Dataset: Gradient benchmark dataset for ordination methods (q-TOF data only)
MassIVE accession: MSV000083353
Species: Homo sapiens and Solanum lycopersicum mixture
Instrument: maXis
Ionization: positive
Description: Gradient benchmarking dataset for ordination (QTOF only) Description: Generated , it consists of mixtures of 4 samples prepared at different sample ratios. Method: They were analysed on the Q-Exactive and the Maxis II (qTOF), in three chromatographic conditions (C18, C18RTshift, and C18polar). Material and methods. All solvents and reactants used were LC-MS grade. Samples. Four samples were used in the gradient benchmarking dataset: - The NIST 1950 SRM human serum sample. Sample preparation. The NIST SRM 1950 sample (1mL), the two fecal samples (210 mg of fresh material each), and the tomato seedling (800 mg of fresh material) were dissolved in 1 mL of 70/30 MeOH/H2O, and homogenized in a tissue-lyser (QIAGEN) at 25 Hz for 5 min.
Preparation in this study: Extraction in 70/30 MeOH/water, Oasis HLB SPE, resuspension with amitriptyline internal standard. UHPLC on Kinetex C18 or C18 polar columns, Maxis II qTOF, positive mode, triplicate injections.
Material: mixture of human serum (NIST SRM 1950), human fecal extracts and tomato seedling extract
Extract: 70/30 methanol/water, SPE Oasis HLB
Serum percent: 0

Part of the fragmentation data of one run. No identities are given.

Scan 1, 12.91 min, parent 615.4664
149.096 (7), 164.041 (6), 239.104 (10), 246.858 (6), 253.112 (9), 281.238 (6), 305.116 (5), 335.217 (44), 336.948 (6), 337.235 (6), 338.236 (8), 555.373 (6), 613.440 (20), 615.463 (100)

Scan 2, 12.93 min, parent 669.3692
109.102 (10), 251.124 (8), 286.026 (13), 287.030 (10), 288.021 (10), 306.282 (100), 307.277 (19), 318.055 (25), 319.060 (8), 346.080 (8), 364.090 (12), 366.095 (14), 407.130 (10), 622.017 (14)

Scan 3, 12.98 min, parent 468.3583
161.131 (5), 165.095 (9), 186.065 (18), 187.073 (5), 221.154 (5), 263.241 (5), 267.115 (5), 293.133 (5), 305.283 (29), 307.289 (5), 322.177 (5), 399.787 (7), 429.241 (5), 468.359 (100)

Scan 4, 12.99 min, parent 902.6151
236.093 (2), 321.257 (4), 339.269 (15), 340.272 (3), 357.279 (9), 358.281 (2), 492.311 (100), 493.315 (33), 494.316 (6), 510.324 (5), 848.584 (3), 866.594 (3), 884.605 (3), 902.618 (2)

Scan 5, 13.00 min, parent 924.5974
303.266 (1), 468.360 (2), 469.363 (1), 478.373 (1), 493.313 (1), 532.305 (9), 533.312 (2), 789.992 (1), 799.433 (1), 922.006 (8), 922.635 (1), 922.934 (1), 923.019 (2), 924.595 (100)

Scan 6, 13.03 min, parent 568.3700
145.102 (8), 182.047 (36), 194.052 (8), 196.054 (8), 207.141 (8), 250.114 (21), 274.066 (8), 284.053 (17), 284.298 (15), 302.066 (100), 303.070 (21), 311.303 (24), 501.308 (10), 513.308 (9)

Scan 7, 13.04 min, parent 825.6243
184.072 (3), 213.162 (2), 287.202 (2), 339.267 (3), 357.279 (17), 358.283 (4), 379.299 (4), 397.311 (100), 398.313 (32), 399.324 (4), 753.575 (2), 754.596 (2), 771.592 (2), 789.610 (2)

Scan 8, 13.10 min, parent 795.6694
299.259 (3), 362.304 (12), 363.311 (3), 409.330 (100), 410.334 (27), 411.333 (4), 538.524 (5)

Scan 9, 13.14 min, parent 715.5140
217.047 (17), 271.093 (27), 340.164 (32), 341.169 (12), 367.317 (43), 368.321 (23), 401.264 (10), 413.273 (11), 417.266 (12), 435.269 (82), 436.274 (22), 437.287 (16), 713.533 (40), 715.511 (100)

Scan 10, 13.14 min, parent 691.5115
269.137 (3), 339.287 (4), 341.234 (2), 353.231 (17), 354.237 (3), 355.265 (7), 359.247 (2), 391.243 (3), 395.259 (2), 409.257 (33), 410.261 (8), 576.500 (2), 689.487 (14), 691.513 (100)

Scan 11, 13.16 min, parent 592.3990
95.081 (5), 97.106 (5), 104.108 (11), 109.099 (7), 150.067 (16), 151.078 (59), 152.082 (23), 175.075 (10), 184.071 (6), 191.106 (30), 416.286 (6), 416.364 (100), 417.366 (44), 418.380 (11)

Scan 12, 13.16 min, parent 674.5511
105.073 (8), 187.150 (7), 191.010 (7), 336.329 (9), 340.170 (8), 357.195 (9), 391.247 (10), 393.264 (16), 395.276 (6), 639.466 (8), 671.474 (11), 672.410 (7), 672.495 (12), 674.554 (100)

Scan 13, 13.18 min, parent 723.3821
185.081 (4), 286.025 (22), 288.027 (8), 318.049 (8), 320.046 (4), 342.281 (100), 343.252 (6), 343.285 (19), 346.085 (10), 348.083 (4), 705.366 (36), 706.382 (8), 707.359 (5), 721.484 (4)

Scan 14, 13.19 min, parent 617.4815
267.941 (16), 331.957 (25), 335.219 (42), 337.238 (19), 393.971 (48), 415.976 (18), 455.998 (17), 457.991 (18), 475.993 (38), 477.985 (41), 540.007 (87), 558.015 (33), 615.467 (41), 617.475 (100)

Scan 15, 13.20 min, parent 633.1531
223.069 (7), 225.058 (5), 227.037 (3), 285.010 (6), 287.010 (5), 300.063 (4), 301.058 (6), 355.066 (5), 356.075 (5), 357.069 (7), 358.069 (3), 361.035 (5), 631.482 (3), 633.151 (100)

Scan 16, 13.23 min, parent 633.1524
223.064 (5), 225.054 (4), 285.011 (6), 286.011 (3), 287.010 (5), 299.064 (4), 300.066 (4), 301.058 (6), 355.071 (4), 356.072 (4), 357.069 (14), 358.070 (5), 361.028 (4), 633.150 (100)

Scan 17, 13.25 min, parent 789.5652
184.072 (4), 185.080 (1), 357.280 (2), 358.281 (2), 359.286 (1), 397.272 (4), 398.278 (1), 415.282 (6), 416.285 (2), 433.300 (1), 489.318 (1), 789.563 (100)

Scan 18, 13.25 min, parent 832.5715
262.254 (18), 280.264 (17), 313.274 (100), 314.278 (15), 360.231 (16), 361.233 (3), 404.316 (8), 422.326 (25), 423.333 (5), 434.272 (5), 654.490 (11), 672.496 (25), 673.496 (11), 832.573 (6)

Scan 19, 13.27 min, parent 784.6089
125.024 (3), 184.073 (54), 243.207 (4), 247.171 (4), 321.267 (3), 339.267 (9), 340.273 (3), 357.279 (100), 358.282 (30), 359.237 (3), 359.285 (6), 376.308 (3), 713.541 (3), 714.566 (3)

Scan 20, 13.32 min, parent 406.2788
126.037 (100), 131.000 (4), 144.049 (5), 161.097 (4), 164.996 (4), 174.991 (4), 179.107 (8), 181.050 (5), 185.012 (13), 189.002 (10), 199.030 (12), 330.830 (4), 404.288 (4), 406.277 (31)

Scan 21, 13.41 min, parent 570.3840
182.050 (100), 183.052 (6), 184.046 (4), 194.050 (21), 196.066 (32), 250.112 (40), 251.118 (4), 311.301 (4), 502.319 (20), 503.326 (8), 514.321 (21), 515.330 (7), 568.563 (4), 570.381 (24)

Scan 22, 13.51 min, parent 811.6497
149.129 (6), 184.074 (100), 184.890 (4), 229.191 (4), 237.187 (4), 313.269 (10), 336.225 (8), 357.275 (18), 365.319 (48), 366.326 (23), 381.324 (6), 383.333 (5), 398.315 (5), 754.551 (4)

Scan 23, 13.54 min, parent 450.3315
131.049 (13), 170.101 (10), 172.112 (7), 180.107 (9), 182.097 (15), 184.112 (27), 200.104 (8), 216.107 (15), 228.101 (100), 229.108 (9), 230.115 (7), 404.329 (23), 405.319 (9), 405.362 (8)

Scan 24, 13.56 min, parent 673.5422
101.055 (5), 145.103 (6), 156.992 (5), 184.073 (100), 203.136 (5), 245.154 (6), 246.157 (5), 273.182 (6), 305.236 (5), 306.273 (5), 337.253 (5), 355.267 (29), 365.135 (6), 671.469 (10)

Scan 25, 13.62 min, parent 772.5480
128.069 (3), 142.087 (7), 184.071 (7), 313.272 (17), 314.272 (6), 359.284 (3), 362.244 (5), 362.305 (100), 363.309 (28), 364.308 (4), 380.316 (3), 460.287 (4), 754.539 (4), 772.552 (9)

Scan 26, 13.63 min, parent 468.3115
109.102 (3), 202.084 (4), 216.065 (6), 217.071 (3), 228.067 (25), 229.073 (5), 242.080 (3), 246.075 (31), 247.079 (6), 450.197 (3), 450.299 (100), 451.304 (31), 452.306 (5), 468.311 (44)

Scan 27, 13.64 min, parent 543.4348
137.099 (10), 143.092 (6), 165.092 (100), 166.052 (7), 166.091 (8), 175.080 (9), 194.048 (7), 255.146 (7), 256.264 (13), 277.107 (8), 279.053 (7), 285.292 (8), 418.377 (8), 541.540 (15)

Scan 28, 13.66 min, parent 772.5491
142.086 (7), 184.072 (3), 313.274 (21), 314.273 (2), 362.305 (100), 363.309 (21), 364.312 (3), 380.315 (3), 460.279 (3), 772.550 (7)

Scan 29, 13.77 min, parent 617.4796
335.219 (55), 336.227 (15), 337.233 (23), 338.240 (13), 339.251 (15), 351.962 (9), 393.965 (12), 415.982 (11), 455.990 (18), 477.986 (20), 540.009 (59), 558.019 (25), 615.461 (12), 617.471 (100)

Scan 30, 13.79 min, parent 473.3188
148.105 (4), 173.039 (6), 236.242 (4), 249.070 (28), 250.077 (6), 305.132 (50), 306.134 (14), 361.194 (100), 362.191 (12), 378.199 (4), 417.252 (15), 418.257 (4), 471.325 (5), 473.318 (4)
